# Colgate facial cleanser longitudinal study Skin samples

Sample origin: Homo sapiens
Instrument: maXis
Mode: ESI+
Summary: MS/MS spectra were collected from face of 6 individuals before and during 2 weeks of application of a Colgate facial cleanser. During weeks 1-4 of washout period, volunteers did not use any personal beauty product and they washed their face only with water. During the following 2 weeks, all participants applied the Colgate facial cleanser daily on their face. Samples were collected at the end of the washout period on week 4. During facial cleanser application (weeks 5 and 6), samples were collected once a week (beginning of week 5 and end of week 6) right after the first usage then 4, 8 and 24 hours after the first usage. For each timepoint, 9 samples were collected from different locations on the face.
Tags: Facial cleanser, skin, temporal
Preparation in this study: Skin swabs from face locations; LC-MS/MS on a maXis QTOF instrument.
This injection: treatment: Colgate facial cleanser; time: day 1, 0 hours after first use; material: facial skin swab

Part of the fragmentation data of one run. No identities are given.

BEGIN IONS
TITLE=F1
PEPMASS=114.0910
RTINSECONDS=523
114.054 21
114.091 100
114.357 6
END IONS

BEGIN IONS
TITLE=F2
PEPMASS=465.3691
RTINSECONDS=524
97.060 10
123.083 16
133.098 11
149.058 11
153.087 11
175.107 12
176.155 10
177.110 14
178.117 11
181.087 12
191.134 9
193.127 16
195.137 12
202.093 12
209.146 11
223.119 13
224.205 14
237.108 15
241.193 10
251.131 19
271.163 12
283.260 23
298.078 9
305.246 10
333.271 13
381.316 16
388.304 10
406.320 11
421.372 10
422.402 10
429.294 9
432.275 11
448.218 14
463.289 13
463.349 10
465.375 100
END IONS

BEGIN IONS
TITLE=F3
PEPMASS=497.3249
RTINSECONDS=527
98.982 58
101.068 10
107.084 11
113.059 6
123.115 7
144.076 7
157.098 14
179.109 6
181.922 7
183.061 7
193.122 14
201.156 6
210.119 8
211.139 8
221.158 10
240.235 8
241.099 6
243.137 18
257.188 7
268.192 7
275.271 7
295.309 7
370.214 11
373.367 9
431.348 6
435.364 12
436.358 12
453.106 7
458.341 6
479.259 6
480.411 13
494.401 9
495.426 12
495.511 7
495.574 7
497.320 100
END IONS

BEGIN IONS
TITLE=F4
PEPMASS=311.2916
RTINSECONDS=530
147.071 19
153.127 18
159.113 19
171.130 5
179.109 26
183.101 6
184.073 15
189.112 14
190.179 19
193.077 18
193.164 16
213.181 12
235.203 15
241.157 12
248.244 29
257.187 17
265.135 4
265.249 30
265.271 22
266.257 22
270.271 34
270.293 33
275.185 11
292.108 13
293.137 13
293.210 13
309.198 10
311.290 100
END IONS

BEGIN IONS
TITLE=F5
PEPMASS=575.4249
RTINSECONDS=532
93.069 16
95.087 11
109.067 11
117.087 14
121.100 14
169.089 13
176.144 11
183.120 11
233.154 18
240.197 15
243.144 20
251.134 15
259.286 11
262.145 10
272.199 13
293.172 20
301.179 18
309.286 10
316.292 20
317.173 9
318.174 12
319.187 68
320.194 18
322.218 16
323.295 36
331.256 11
355.243 8
377.280 9
412.367 23
481.254 11
518.476 10
541.412 10
554.479 9
555.446 13
573.417 15
575.422 100
END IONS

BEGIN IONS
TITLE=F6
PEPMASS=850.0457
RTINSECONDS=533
115.107 6
121.065 4
124.091 5
125.098 4
164.080 5
193.153 4
197.102 4
227.929 4
247.138 4
247.931 5
266.003 5
279.223 4
297.933 7
309.168 4
357.243 5
359.956 3
368.979 4
413.221 4
417.309 4
431.940 5
438.991 4
460.991 5
482.994 4
505.393 6
543.970 9
563.978 7
605.427 4
675.961 6
675.983 8
695.986 8
805.524 4
808.000 100
809.003 12
810.005 6
847.612 5
850.049 54
END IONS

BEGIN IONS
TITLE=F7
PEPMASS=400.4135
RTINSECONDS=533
80.948 15
101.092 12
153.085 11
171.142 16
172.140 10
183.097 12
191.145 7
192.184 11
199.075 26
212.207 9
225.092 13
247.238 6
263.109 13
263.272 10
300.162 9
310.165 6
318.313 12
335.327 7
337.978 15
340.350 22
341.350 14
342.353 23
345.811 12
353.383 8
366.343 8
381.310 17
381.383 29
382.310 8
382.406 74
383.286 9
383.390 10
398.395 40
400.410 100
END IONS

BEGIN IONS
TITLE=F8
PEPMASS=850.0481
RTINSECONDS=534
173.094 4
175.147 4
197.120 3
227.900 4
233.176 3
235.954 3
238.970 4
243.940 4
246.920 3
250.224 3
290.255 5
291.217 5
306.251 4
320.917 6
341.930 4
347.993 3
348.975 3
371.086 3
387.270 4
436.942 3
451.950 3
455.253 3
509.357 5
537.467 4
543.974 8
564.975 3
574.357 4
655.976 6
675.981 13
695.984 5
774.401 4
808.003 100
809.014 21
811.019 3
847.602 4
850.051 46
END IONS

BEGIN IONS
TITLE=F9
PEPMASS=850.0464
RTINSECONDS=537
99.078 2
171.116 2
173.158 2
175.135 3
181.086 2
232.916 2
237.963 2
241.210 2
248.913 2
257.955 2
266.945 2
272.918 2
276.976 2
277.180 2
299.924 3
319.931 4
324.926 2
329.218 2
346.963 2
359.948 4
377.235 2
524.392 2
543.966 5
563.978 4
583.975 3
635.967 2
655.973 3
675.984 9
676.989 2
808.002 100
809.005 21
809.998 3
845.606 2
846.613 3
847.597 6
850.048 39
END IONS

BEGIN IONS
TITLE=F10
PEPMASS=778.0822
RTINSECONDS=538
87.048 7
95.084 8
115.075 16
117.090 10
125.130 6
154.116 8
157.132 7
199.148 6
199.171 6
227.203 21
233.175 9
235.161 6
237.243 9
246.921 7
283.159 6
287.187 5
293.177 7
299.244 6
311.292 5
356.352 5
389.191 8
411.354 6
412.345 7
485.334 6
491.418 7
521.968 6
549.502 9
557.430 7
561.979 18
583.394 6
693.986 100
695.004 7
695.996 9
736.023 14
737.045 10
738.035 6
END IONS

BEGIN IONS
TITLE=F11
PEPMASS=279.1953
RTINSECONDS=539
93.070 42
105.071 26
115.081 48
125.097 47
129.055 50
135.115 32
149.025 31
149.098 44
164.068 22
179.112 43
219.180 13
221.155 26
222.101 27
225.167 72
261.183 100
262.190 21
END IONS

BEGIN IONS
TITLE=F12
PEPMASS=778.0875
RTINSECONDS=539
81.032 9
87.043 11
101.096 8
145.084 7
165.135 7
175.137 7
189.169 9
199.175 11
203.125 12
207.145 8
227.200 100
228.201 10
233.167 13
236.954 7
240.139 9
255.230 16
261.174 10
283.154 13
292.223 8
297.935 9
327.982 12
375.216 9
429.960 10
449.953 13
463.348 7
465.262 9
533.307 8
693.989 90
695.003 8
696.004 13
736.032 36
738.038 8
757.613 12
775.566 7
776.551 8
778.087 48
END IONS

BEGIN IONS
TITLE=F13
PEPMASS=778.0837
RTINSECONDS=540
83.048 6
87.042 8
101.061 5
141.054 6
163.113 5
175.126 6
176.140 9
199.157 7
219.133 5
226.187 7
227.200 29
227.925 6
230.147 6
233.175 6
234.960 5
262.172 8
283.267 11
317.939 8
336.220 6
337.225 5
377.236 6
437.373 5
449.963 9
469.973 5
561.992 8
562.974 5
693.994 100
694.061 5
694.996 18
695.984 6
736.037 31
737.050 6
775.523 7
775.571 5
776.502 8
778.087 38
END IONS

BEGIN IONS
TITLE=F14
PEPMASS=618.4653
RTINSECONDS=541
99.074 8
101.095 9
102.096 2
109.100 3
115.074 10
115.111 59
116.115 4
117.090 100
118.094 12
159.131 2
173.119 5
173.152 92
174.155 11
175.133 88
176.134 8
177.147 5
180.175 2
195.097 3
231.162 4
231.194 13
232.197 5
233.175 42
234.175 3
249.209 4
289.235 2
291.213 14
292.221 4
345.234 2
349.253 9
350.265 7
351.260 3
407.297 5
465.347 5
483.351 3
523.384 4
558.011 3
END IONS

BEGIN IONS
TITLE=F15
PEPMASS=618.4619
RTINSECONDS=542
99.082 5
101.095 19
102.103 3
115.073 13
115.111 58
116.114 7
117.091 92
159.137 13
173.119 5
173.154 91
175.132 100
175.163 3
176.134 9
193.143 4
199.148 3
207.135 3
209.189 3
229.197 3
231.197 15
233.175 47
234.176 9
249.208 5
289.207 3
291.213 24
292.216 5
326.276 3
345.243 3
349.257 15
350.261 6
351.251 3
353.948 3
393.975 3
407.289 3
425.312 5
465.345 3
524.389 3
END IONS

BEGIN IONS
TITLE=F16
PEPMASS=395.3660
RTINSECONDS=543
85.107 13
95.085 17
105.072 9
124.079 13
125.093 25
133.090 9
139.073 20
159.119 34
183.089 14
187.146 14
188.150 15
202.159 11
203.186 18
209.109 17
213.026 21
228.206 15
238.181 13
247.244 14
255.211 8
256.212 12
257.223 10
261.259 10
263.193 12
269.222 13
315.301 9
335.386 10
341.238 15
349.349 9
351.297 13
359.327 12
360.254 9
377.228 10
377.258 9
378.262 10
393.340 11
395.363 100
END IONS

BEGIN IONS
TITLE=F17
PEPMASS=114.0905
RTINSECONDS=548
114.092 100
114.306 5
END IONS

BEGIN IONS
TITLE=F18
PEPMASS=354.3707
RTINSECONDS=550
103.094 5
111.078 4
147.124 5
149.134 6
153.085 3
172.170 4
173.139 4
187.148 6
255.235 7
258.113 4
271.241 6
293.186 4
308.276 7
310.306 4
318.217 3
331.126 5
339.255 5
352.174 2
354.374 100
END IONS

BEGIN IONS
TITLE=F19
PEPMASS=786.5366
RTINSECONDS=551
103.080 4
122.092 4
123.087 10
124.086 93
125.057 4
125.089 12
157.121 6
175.133 4
227.175 3
233.170 3
251.049 9
327.075 11
328.090 3
364.255 3
383.146 12
384.102 4
393.263 3
401.236 4
425.363 4
429.263 4
439.204 33
439.467 4
440.206 10
448.311 3
495.264 39
496.261 6
551.320 14
552.326 8
553.334 11
607.384 26
608.393 10
631.475 3
663.452 100
664.458 36
665.455 9
786.536 24
END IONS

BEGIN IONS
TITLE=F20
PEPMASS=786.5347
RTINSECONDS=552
122.019 3
123.093 12
124.086 100
125.080 12
168.106 4
173.131 7
233.179 4
255.227 4
259.171 3
263.081 4
263.212 4
269.194 5
285.216 3
292.163 4
325.276 4
327.082 11
363.183 4
383.141 9
384.141 6
425.301 3
439.209 27
440.208 5
493.126 3
495.260 28
496.271 14
497.269 4
551.322 15
552.316 12
552.350 4
607.385 24
610.392 3
663.450 63
664.462 28
666.441 4
783.585 3
786.532 17
END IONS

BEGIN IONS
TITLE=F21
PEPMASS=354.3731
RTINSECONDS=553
105.073 32
135.115 34
189.162 19
199.071 30
222.052 19
237.106 21
261.185 21
296.310 23
297.243 18
309.185 17
318.207 14
328.203 7
336.237 23
337.230 19
354.372 100
END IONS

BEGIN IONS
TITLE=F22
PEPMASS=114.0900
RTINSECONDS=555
114.071 14
114.091 100
END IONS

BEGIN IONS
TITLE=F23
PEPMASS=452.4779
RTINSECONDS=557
89.057 53
97.064 100
111.120 85
127.108 56
134.093 43
147.120 80
179.138 51
199.165 34
233.172 31
240.149 22
245.189 24
275.269 42
279.196 31
311.236 30
335.163 34
363.217 44
432.421 28
433.283 28
438.010 11
450.151 36
450.365 42
450.433 14
END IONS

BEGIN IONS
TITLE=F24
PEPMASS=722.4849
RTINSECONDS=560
99.081 7
117.091 12
135.121 7
136.120 7
175.132 13
176.137 8
233.116 6
234.183 7
237.226 9
241.216 7
251.050 8
261.128 6
267.157 9
269.246 6
269.281 7
283.270 9
292.296 6
297.279 11
307.203 9
310.269 9
327.086 11
362.241 10
383.139 29
439.208 41
440.208 19
463.322 7
495.261 23
496.269 19
551.326 38
552.329 11
607.399 20
608.405 8
663.450 100
664.458 28
703.695 6
718.479 7
END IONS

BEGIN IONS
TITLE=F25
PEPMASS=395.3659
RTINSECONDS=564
105.073 13
113.060 26
137.131 29
152.110 48
163.074 43
166.096 23
175.146 35
177.165 22
208.151 27
209.117 32
231.210 28
235.165 24
242.197 31
270.115 9
287.277 31
293.161 29
321.281 9
323.252 22
325.191 20
331.182 18
334.363 28
341.250 18
349.341 26
377.253 19
377.324 18
379.238 16
393.190 29
393.373 14
395.372 100
END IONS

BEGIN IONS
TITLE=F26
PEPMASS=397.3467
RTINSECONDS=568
82.067 9
100.111 8
107.084 8
124.086 15
138.136 10
141.088 9
155.171 9
159.118 15
163.140 2
173.130 8
179.108 8
187.156 12
189.156 7
197.118 5
199.070 18
232.177 7
253.203 8
255.132 6
255.213 7
289.206 9
299.150 11
327.233 5
338.329 6
357.041 5
377.271 8
379.244 6
379.328 7
382.409 4
393.921 3
394.136 5
395.215 6
395.336 6
395.365 14
397.342 100
END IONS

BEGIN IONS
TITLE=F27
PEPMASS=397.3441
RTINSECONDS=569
91.041 8
91.054 14
105.068 8
111.077 11
123.086 11
129.071 11
137.091 9
145.098 8
151.113 9
163.153 10
167.070 12
183.139 9
189.165 8
191.143 6
199.069 12
200.077 9
206.121 9
221.154 6
233.239 9
241.188 8
243.222 6
253.189 6
256.216 8
260.149 9
275.271 9
277.141 9
283.245 10
287.026 7
299.165 12
327.207 7
377.246 6
378.223 6
379.210 7
395.277 5
395.368 30
397.350 100
END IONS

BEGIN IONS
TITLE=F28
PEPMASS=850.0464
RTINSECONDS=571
87.042 5
97.101 3
99.079 3
115.071 4
117.088 6
157.117 4
159.134 3
167.954 3
173.153 4
174.146 3
175.132 12
203.124 3
227.205 6
233.909 3
236.961 3
245.938 3
291.212 5
319.210 3
319.932 4
320.917 3
325.981 2
359.937 3
407.305 4
411.936 5
451.944 5
523.955 5
543.958 4
563.965 4
581.431 4
655.965 5
675.989 19
676.975 4
807.997 100
809.001 25
810.010 5
850.045 31
END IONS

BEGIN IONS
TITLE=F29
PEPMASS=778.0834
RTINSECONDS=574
134.090 7
138.135 5
150.864 5
173.157 6
175.124 6
175.983 7
181.119 9
187.150 7
189.165 6
201.160 6
223.180 6
228.903 6
233.191 8
242.925 5
243.950 8
245.933 7
253.209 7
262.019 5
277.956 7
281.199 8
295.937 5
296.266 5
297.940 10
313.204 5
332.978 8
361.234 5
395.239 5
409.004 10
491.280 6
561.971 15
693.998 100
694.990 20
736.042 26
737.079 5
754.444 5
775.603 6
END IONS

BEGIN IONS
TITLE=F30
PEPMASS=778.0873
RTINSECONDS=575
118.093 8
133.081 8
165.091 6
175.105 6
183.096 7
203.124 6
215.160 6
227.180 11
228.204 10
233.171 22
233.905 10
248.915 8
255.222 7
267.204 7
281.238 14
291.214 6
295.260 6
295.942 7
309.269 12
317.941 8
383.298 7
397.304 7
407.310 6
429.943 13
467.973 10
469.964 10
499.994 8
541.971 8
542.392 8
561.972 14
693.996 100
694.990 13
695.029 11
736.040 37
743.651 6
778.082 42
END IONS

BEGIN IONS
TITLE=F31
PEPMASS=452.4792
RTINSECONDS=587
95.083 14
124.087 14
127.070 14
153.127 15
167.146 6
175.141 13
195.172 12
209.115 4
213.150 15
227.239 9
234.816 4
240.149 13
251.246 13
293.206 13
341.202 8
347.158 16
377.382 14
409.401 9
433.349 11
450.259 10
450.501 11
452.484 100
END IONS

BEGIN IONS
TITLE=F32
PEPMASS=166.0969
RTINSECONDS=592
138.103 12
166.098 100
END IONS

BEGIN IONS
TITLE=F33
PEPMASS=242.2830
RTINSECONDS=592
229.198 16
242.279 100
END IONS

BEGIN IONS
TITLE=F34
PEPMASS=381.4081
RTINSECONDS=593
88.072 54
97.074 50
97.093 100
109.099 67
111.119 60
125.130 80
147.111 20
149.130 16
165.050 56
183.028 59
197.220 62
209.224 50
235.095 58
243.212 41
249.095 57
253.288 54
275.271 43
301.287 64
322.274 66
325.128 48
354.924 52
379.211 64
379.330 58
END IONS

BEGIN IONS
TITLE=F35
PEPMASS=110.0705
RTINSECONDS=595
109.078 14
110.070 100
END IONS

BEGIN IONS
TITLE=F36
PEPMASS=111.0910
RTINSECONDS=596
89.001 54
93.066 28
99.950 40
100.949 30
103.951 26
109.019 44
111.088 100
END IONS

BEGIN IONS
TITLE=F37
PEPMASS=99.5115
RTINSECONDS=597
86.998 18
88.002 92
89.002 78
91.003 100
97.953 62
98.006 90
END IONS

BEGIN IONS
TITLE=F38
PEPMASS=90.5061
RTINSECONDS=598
78.927 10
84.944 15
87.002 100
88.003 43
88.025 22
88.999 21
END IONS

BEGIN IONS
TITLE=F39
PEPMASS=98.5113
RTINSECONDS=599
77.996 36
87.004 100
87.031 7
88.950 15
96.008 6
96.982 15
97.010 67
END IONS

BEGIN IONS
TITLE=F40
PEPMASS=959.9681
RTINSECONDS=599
91.055 2
159.110 2
167.084 4
183.102 2
189.130 2
193.103 2
195.123 2
210.115 2
235.139 2
243.121 2
247.146 2
249.033 2
257.046 2
259.150 2
264.865 2
272.170 3
281.142 2
282.889 2
297.176 2
331.223 2
357.242 2
371.214 2
387.005 2
405.267 2
451.479 2
456.305 2
457.269 2
483.270 2
507.781 2
636.599 2
760.091 2
843.617 2
875.046 2
883.582 3
958.011 5
959.964 100
END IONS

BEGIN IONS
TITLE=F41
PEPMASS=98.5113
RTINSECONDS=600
77.997 8
84.941 6
87.004 100
88.010 2
88.953 4
89.961 6
90.946 13
96.011 20
END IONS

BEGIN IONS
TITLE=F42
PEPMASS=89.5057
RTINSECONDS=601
77.997 3
86.004 3
87.004 100
88.002 13
END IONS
